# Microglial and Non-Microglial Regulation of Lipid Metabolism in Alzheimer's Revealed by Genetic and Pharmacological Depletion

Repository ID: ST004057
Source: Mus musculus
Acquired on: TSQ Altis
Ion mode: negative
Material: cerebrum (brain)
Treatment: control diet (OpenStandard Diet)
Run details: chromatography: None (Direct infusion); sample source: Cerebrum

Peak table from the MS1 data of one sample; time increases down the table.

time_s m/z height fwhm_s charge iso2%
30 664.8 1.5e4 7 - -
31 639.4 4.3e4 11 - -
31 962.5 4.1e4 12 1 -
31 850.4 4.0e4 14 - -
31 904.2 3.9e4 13 - -
31 924.8 3.8e4 4 - -
31 898.9 3.8e4 14 1 -
31 923.5 3.7e4 10 - -
31 988.7 3.5e4 34 - -
31 622.3 2.9e4 16 - -
31 982.1 2.5e4 14 - -
32 952.5 4.9e4 5 - -
32 732.4 4.9e4 17 - -
32 874.5 4.1e4 10 - -
32 962.0 4.1e4 8 - -
32 920.8 4.1e4 9 - -
32 829.5 4.1e4 11 - -
32 569.3 4.0e4 13 - -
32 958.1 3.7e4 5 - -
32 668.3 3.3e4 7 - -
32 665.6 3.0e4 13 - -
32 664.4 2.6e4 17 - -
32 566.9 2.5e4 7 - -
33 929.5 4.8e4 9 - -
33 735.5 4.8e4 7 - -
33 917.5 3.7e4 16 - -
33 979.2 3.7e4 14 - -
33 853.5 3.7e4 15 - -
33 938.7 3.6e4 11 - -
33 893.8 3.5e4 15 - -
33 877.2 3.3e4 10 - -
33 973.9 2.7e4 24 - -
33 967.2 2.4e4 12 - -
33 970.2 2.2e4 13 - -
34 830.5 6.2e4 19 - -
34 942.5 4.4e4 21 - -
34 640.1 2.8e4 10 - -
34 615.9 2.7e4 7 - -
35 937.1 3.9e4 8 - -
35 815.8 2.9e4 8 - -
35 634.2 2.4e4 14 - -
35 964.8 2.3e4 7 1 -
36 786.8 5.1e4 4 - -
36 855.5 4.4e4 8 - -
36 589.5 3.9e4 15 - -
36 570.4 3.8e4 9 - -
36 711.4 3.8e4 20 - -
36 975.4 3.3e4 20 - -
36 940.8 3.2e4 12 - -
36 955.4 3.2e4 8 - -
36 930.9 2.9e4 15 - -
36 978.5 2.6e4 28 - -
36 590.3 2.6e4 21 - -
37 986.7 4.6e4 21 1 -
37 847.8 4.5e4 5 - -
37 996.4 4.3e4 9 - -
37 875.4 4.2e4 9 - -
37 643.4 4.2e4 14 - -
37 991.5 3.9e4 8 - -
37 998.5 3.9e4 15 - -
37 821.9 3.6e4 11 - -
37 990.5 3.1e4 6 - -
37 940.0 3.1e4 13 - -
37 959.6 3.0e4 10 - -
37 872.7 2.7e4 27 - -
37 667.7 2.7e4 8 - -
38 760.9 5.4e4 6 - -
38 803.8 4.1e4 7 - -
38 901.7 3.9e4 33 1 -
38 982.5 3.9e4 19 - -
38 846.9 3.8e4 18 - -
38 993.0 3.2e4 13 - -
38 654.3 2.8e4 9 - -
38 934.1 2.4e4 10 - -
38 630.8 1.6e4 5 - -
39 739.0 5.6e4 9 - -
39 740.4 4.9e4 7 - -
39 699.9 4.7e4 9 - -
39 895.7 4.6e4 11 - -
39 912.4 4.2e4 8 - -
39 923.3 4.0e4 12 - -
39 944.2 3.9e4 7 - -
39 757.9 3.9e4 6 - -
39 961.5 3.8e4 33 - -
39 603.8 2.2e4 5 - -
40 952.8 4.5e4 5 - -
40 972.3 4.3e4 9 - -
40 919.8 3.9e4 13 - -
40 622.4 3.7e4 18 - -
40 683.4 3.6e4 34 - -
40 669.9 3.6e4 7 - -
40 539.0 3.4e4 11 - -
40 911.8 3.3e4 18 1 -
40 931.9 2.6e4 10 - -
40 546.6 2.1e4 5 - -
40 573.9 1.4e4 8 - -
41 847.5 4.2e4 12 - -
41 892.4 4.1e4 11 - -
41 946.6 4.1e4 16 - -
41 623.3 3.4e4 10 - -
41 989.8 3.1e4 17 - -
41 927.4 3.1e4 27 - -
41 903.9 2.9e4 10 - -
41 707.0 2.2e4 5 - -
42 866.5 5.3e4 10 - -
42 597.4 4.5e4 28 - -
42 668.5 3.2e4 18 - -
42 650.4 3.2e4 7 - -
42 980.4 3.0e4 25 - -
42 962.8 2.7e4 15 - -
42 715.8 2.4e4 6 - -
43 743.5 6.3e4 31 - -
43 856.6 3.9e4 20 - -
43 954.4 3.3e4 14 - -
43 924.1 2.1e4 12 - -
44 831.6 4.6e4 23 - -
44 967.4 4.3e4 7 - -
44 948.6 4.0e4 35 - -
44 996.0 3.3e4 11 - -
44 696.6 2.9e4 3 - -
44 653.9 2.7e4 6 - -
45 881.7 4.9e4 7 - -
45 990.9 4.1e4 9 - -
45 859.8 3.7e4 3 - -
45 960.7 3.6e4 14 - -
45 951.1 3.3e4 7 - -
45 576.0 3.1e4 7 - -
45 942.9 3.0e4 9 - -
45 667.8 3.0e4 7 - -
45 932.5 2.9e4 21 - -
45 671.7 2.3e4 6 - -
45 896.2 1.7e4 8 - -
46 921.2 5.0e4 8 - -
46 851.4 4.7e4 35 - -
46 963.5 4.4e4 20 - -
46 975.7 3.2e4 16 - -
46 732.1 3.1e4 9 - -
46 592.0 2.4e4 9 - -
46 641.0 1.4e4 8 - -
47 812.4 6.9e4 5 - -
47 562.8 4.5e4 7 - -
47 574.3 3.5e4 7 - -
47 616.4 3.1e4 16 - -
47 948.0 2.4e4 6 - -
48 944.4 5.2e4 7 - -
48 875.4 4.1e4 7 - -
48 980.8 3.9e4 17 - -
48 956.4 3.9e4 9 - -
48 984.3 3.0e4 10 - -
48 577.6 2.4e4 9 - -
48 934.1 1.9e4 7 - -
49 920.4 4.5e4 31 - -
49 665.6 3.6e4 6 - -
49 969.0 3.1e4 8 - -
49 855.9 2.8e4 12 - -
49 711.2 2.5e4 9 - -
49 942.0 2.4e4 17 - -
49 986.1 2.0e4 4 - -
50 860.3 4.8e4 12 - -
50 718.0 3.9e4 8 - -
50 915.9 3.4e4 5 - -
51 907.3 6.4e4 9 - -
51 805.9 5.3e4 6 - -
51 945.1 4.8e4 15 1 -
51 908.9 4.6e4 10 - -
51 991.3 3.2e4 8 - -
51 990.4 3.0e4 10 - -
52 966.4 4.7e4 8 - -
52 538.3 4.0e4 15 - -
52 513.0 3.8e4 7 - -
52 963.3 3.6e4 11 - -
52 975.0 3.2e4 16 - -
52 625.8 1.8e4 8 - -
53 927.1 4.3e4 12 - -
53 628.0 2.5e4 10 - -
53 628.7 1.9e4 5 - -
54 853.7 3.6e4 17 - -
54 570.3 3.5e4 21 - -
54 880.1 3.2e4 7 - -
54 926.0 1.7e4 6 - -
55 719.8 2.9e4 9 - -
56 563.8 1.6e4 5 - -
